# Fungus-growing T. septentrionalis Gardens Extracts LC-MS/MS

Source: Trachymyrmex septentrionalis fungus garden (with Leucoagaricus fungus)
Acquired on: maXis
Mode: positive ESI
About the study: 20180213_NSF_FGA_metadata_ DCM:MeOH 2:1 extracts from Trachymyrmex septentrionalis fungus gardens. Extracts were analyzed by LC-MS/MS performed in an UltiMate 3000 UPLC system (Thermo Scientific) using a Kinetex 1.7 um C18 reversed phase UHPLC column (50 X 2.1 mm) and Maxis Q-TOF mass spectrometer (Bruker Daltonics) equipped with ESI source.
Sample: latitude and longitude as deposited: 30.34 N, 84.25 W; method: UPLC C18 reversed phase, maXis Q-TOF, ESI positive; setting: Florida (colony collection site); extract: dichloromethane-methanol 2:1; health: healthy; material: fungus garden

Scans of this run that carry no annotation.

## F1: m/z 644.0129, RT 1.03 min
strong (>30%): 644.007
medium (5-30%): 263.994 270.968 323.064 373.983 411.201 429.194 429.852 454.805 455.971 492.992 529.862 530.841 533.776 563.969 582.018 602.010 603.000 605.044 622.021 640.958

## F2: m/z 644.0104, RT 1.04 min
strong (>30%): 602.019 644.012
medium (5-30%): 286.902 310.947 371.928 373.969 383.022 412.016 412.800 430.910 455.991 501.224 517.925 518.023 578.960 582.002 597.975 600.008 603.025 603.969 622.105
weak (<5%): 331.127 389.976 449.892

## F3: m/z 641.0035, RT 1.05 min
strong (>30%): 602.026
medium (5-30%): 225.986 253.114 289.788 352.950 376.082 393.968 411.984 493.933 517.999 542.015 562.010 580.052 599.977 602.257 603.034 606.786 622.042 637.968
weak (<5%): 605.661

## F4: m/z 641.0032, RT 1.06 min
strong (>30%): 602.028
medium (5-30%): 455.997 467.117 545.273 559.029 601.955 603.044 621.201 622.084 631.000
weak (<5%): 319.989 551.203 562.159 583.025

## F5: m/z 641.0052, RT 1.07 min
strong (>30%): 602.024
medium (5-30%): 225.005 245.013 320.987 343.964 386.120 394.947 405.191 408.010 416.056 419.021 420.948 422.093 444.807 478.805 480.664 486.660 488.681 545.941 562.010 582.082 601.950 602.124 603.027 604.032 623.200

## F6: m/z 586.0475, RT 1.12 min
strong (>30%): 558.019
medium (5-30%): 167.001 191.956 220.054 234.996 267.954 295.189 335.064 371.960 413.976 441.015 456.070 459.120 475.997 484.977 538.003 539.993 549.256 557.954 559.341 570.021

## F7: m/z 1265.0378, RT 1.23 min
strong (>30%): 644.015
medium (5-30%): 375.357 488.951 609.896 622.852 628.913 644.213 645.020 646.010 786.728 801.269 834.950 857.690 858.913 889.075 1012.554 1031.118 1104.725 1155.761
weak (<5%): 734.888

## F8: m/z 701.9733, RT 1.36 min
strong (>30%): 644.010
medium (5-30%): 310.246 371.996 376.248 415.993 484.026 514.797 544.168 581.971 582.019 600.150 601.972 602.037 643.924 644.950 645.012 660.053
weak (<5%): 414.262

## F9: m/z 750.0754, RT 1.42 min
strong (>30%): 602.021 705.982
medium (5-30%): 129.055 146.183 211.894 370.970 401.098 419.066 435.973 491.054 495.016 511.246 515.968 519.987 529.212 534.059 540.001 562.034 573.970 582.046 619.917 622.048 644.010 645.966 675.954 697.965 705.430 712.919 713.961 716.949 720.068 729.924

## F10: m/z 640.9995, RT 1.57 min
strong (>30%): 602.024
medium (5-30%): 191.950 313.167 453.921 455.977 465.199 472.015 474.788 484.957 488.898 502.014 518.013 520.003 558.021 562.019 583.046 603.024 608.030

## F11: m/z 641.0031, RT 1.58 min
strong (>30%): 602.025 641.004
medium (5-30%): 231.181 310.982 321.996 397.991 415.958 450.079 457.970 460.209 474.087 509.977 518.021 519.991 547.150 601.362 602.985 603.021 603.247 604.213 622.036

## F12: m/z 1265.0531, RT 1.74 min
strong (>30%): 644.006
medium (5-30%): 570.656 582.027 588.851 626.720 645.016 646.032 697.272 759.330 794.462
weak (<5%): 621.797 828.048

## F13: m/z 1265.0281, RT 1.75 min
strong (>30%): 644.018
medium (5-30%): 476.553 616.796 642.938 643.055 644.116 644.920 644.996 645.048 646.016 792.619 876.419 891.574 980.805 1020.661 1158.130
weak (<5%): 550.722 600.951 644.794 645.416 647.396 648.717 666.875 1007.794 1108.109 1144.487

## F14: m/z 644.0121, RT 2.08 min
strong (>30%): 602.019 644.006
medium (5-30%): 265.050 288.986 357.000 363.042 390.144 391.982 434.961 455.989 507.183 507.987 518.011 538.001 540.020 542.005 553.286 582.003 583.023 603.021 617.965 618.966 621.892 637.978 641.022
weak (<5%): 619.958

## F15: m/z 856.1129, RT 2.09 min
strong (>30%): 644.020 645.017
medium (5-30%): 180.960 194.857 204.924 224.786 237.098 358.766 408.809 515.349 523.594 566.939 580.146 621.020 644.967 649.019 670.238 695.981 698.464 700.700 712.754 716.014 723.274 773.667 835.154 854.159

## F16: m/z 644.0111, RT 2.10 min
strong (>30%): 602.021 644.015
medium (5-30%): 214.910 247.089 310.948 334.916 380.841 391.982 403.198 411.738 455.986 461.013 461.101 482.008 483.738 495.041 518.017 519.001 519.737 540.034 562.030 579.940 582.023 582.652 599.972 602.093 603.021 604.014 605.025 619.961 622.047 637.992 639.916 639.987 640.989 641.935

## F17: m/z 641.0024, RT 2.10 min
strong (>30%): 602.029
medium (5-30%): 268.864 299.189 310.988 340.008 359.105 385.999 412.991 429.127 433.838 450.839 512.745 517.980 518.992 538.008 540.030 602.943 603.031 604.021 606.436 614.413 622.049 628.760 630.979 631.017 638.002 641.001
weak (<5%): 509.955 518.024 619.973

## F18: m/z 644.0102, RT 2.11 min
strong (>30%): 602.026 644.012
medium (5-30%): 225.986 274.926 286.975 351.968 436.058 438.149 441.092 445.064 455.987 461.207 478.017 480.732 520.007 522.267 523.947 525.220 542.000 561.998 586.096 595.971 599.958 602.095 603.023 619.964 620.963 637.975 639.988 640.986 641.549

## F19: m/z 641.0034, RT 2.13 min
strong (>30%): 602.020 640.996
medium (5-30%): 282.008 322.987 326.924 444.167 444.980 518.011 539.993 541.004 582.020 582.065 583.011 584.041 603.042 605.044 623.185 635.206
weak (<5%): 338.346 339.052 389.299 405.028 455.981 550.793 560.183 586.674 602.117 602.451 602.998 621.994

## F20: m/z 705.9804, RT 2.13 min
strong (>30%): 602.023 644.014 645.023 705.980
medium (5-30%): 104.965 222.979 336.939 358.761 376.989 478.991 518.004 532.940 534.084 538.009 582.007 591.090 610.845 622.026 622.857 641.510 644.285 644.942 646.009 685.965 686.967 687.987
weak (<5%): 679.976

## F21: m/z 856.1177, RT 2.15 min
strong (>30%): 644.018
medium (5-30%): 115.034 233.063 237.041 237.076 242.092 337.136 478.810 500.661 511.431 535.129 595.048 621.297 622.033 645.014 658.212 702.811 705.984 729.782 732.641 737.814 754.739 764.024 825.977
weak (<5%): 252.024 659.953 713.923 805.925

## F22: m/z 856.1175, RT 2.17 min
strong (>30%): 644.015
medium (5-30%): 175.036 214.844 235.098 253.106 619.135 622.200 643.950 645.010 646.013 661.916 703.966 705.984 763.149 801.901
weak (<5%): 466.789 496.292 635.416

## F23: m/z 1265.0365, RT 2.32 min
strong (>30%): 644.016
medium (5-30%): 404.161 487.822 528.681 611.284 617.129 622.770 644.749 644.954 645.018 646.026 781.027 797.147 834.659 839.933 847.714 925.838 944.797 1097.429 1112.797 1118.823 1130.597
weak (<5%): 646.954 1045.605 1154.168

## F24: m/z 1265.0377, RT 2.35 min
strong (>30%): 644.012
medium (5-30%): 241.152 353.092 377.132 389.106 526.832 537.452 537.989 606.943 623.025 644.997 745.086 750.768 885.084 919.027 970.670 988.024 1014.156 1026.746 1108.518 1121.597 1136.321
weak (<5%): 644.167

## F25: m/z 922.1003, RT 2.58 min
strong (>30%): 301.073
medium (5-30%): 239.020 301.031 301.250 302.079 303.063 395.363 502.044 585.512 731.218
weak (<5%): 162.050 177.843 186.034 208.017 226.027 259.150 323.055 333.074 373.160 388.204 495.271 527.903 547.566 549.051 596.879 619.327 622.066 644.026 716.970 754.180 760.270 800.079 807.115 856.891

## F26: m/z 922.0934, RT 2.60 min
strong (>30%): 301.071
medium (5-30%): 191.037 191.068 251.124 280.035 299.054 301.920 302.107 303.058 303.088 307.103 349.188 453.146 467.233 480.990 486.000 491.139 492.981 525.017 553.098 557.445 580.787 604.067 621.117 638.110 658.935 662.941 684.206 694.128 697.820 698.011 730.216 756.039 777.210 779.776 792.928

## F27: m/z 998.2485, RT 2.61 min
strong (>30%): 377.226 644.010 645.007
medium (5-30%): 373.814 395.237 397.181 443.046 495.989 548.927 562.060 562.127 564.047 564.667 568.351 616.117 616.994 629.886 635.142 636.638 644.078 664.856 744.840 748.091 760.109 774.984 781.731 805.950 813.110 840.957 915.873 934.076 938.842 944.133 960.973 980.669
weak (<5%): 715.994

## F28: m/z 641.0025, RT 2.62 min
strong (>30%): 602.016 640.996
medium (5-30%): 145.096 231.141 259.077 269.926 334.969 357.021 357.143 457.231 465.024 517.091 531.176 537.988 539.944 539.997 540.990 543.003 582.025 601.913 603.030 604.229 604.284 605.982 631.003 637.984
weak (<5%): 352.929 510.183 561.988

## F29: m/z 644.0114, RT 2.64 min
strong (>30%): 602.022 644.015
medium (5-30%): 120.984 219.098 257.941 263.096 273.066 298.989 309.986 339.080 346.142 372.961 374.974 394.089 455.994 462.921 540.037 542.007 543.006 547.968 563.155 565.020 575.347 583.022 601.192 603.004 603.041 604.045 620.629 622.029 629.066 634.925 638.973 641.022 641.509
weak (<5%): 634.834

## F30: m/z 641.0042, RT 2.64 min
strong (>30%): 602.027
medium (5-30%): 330.998 355.201 382.009 477.954 539.994 568.122 582.007 604.028 641.007
weak (<5%): 193.118 328.997 331.165 339.138 383.104 393.969 412.990 414.111 419.110 425.109 469.160 473.077 491.981 502.992 508.579 514.087 518.003 601.934 603.028 603.058 603.971 606.013 622.033 623.953 637.973
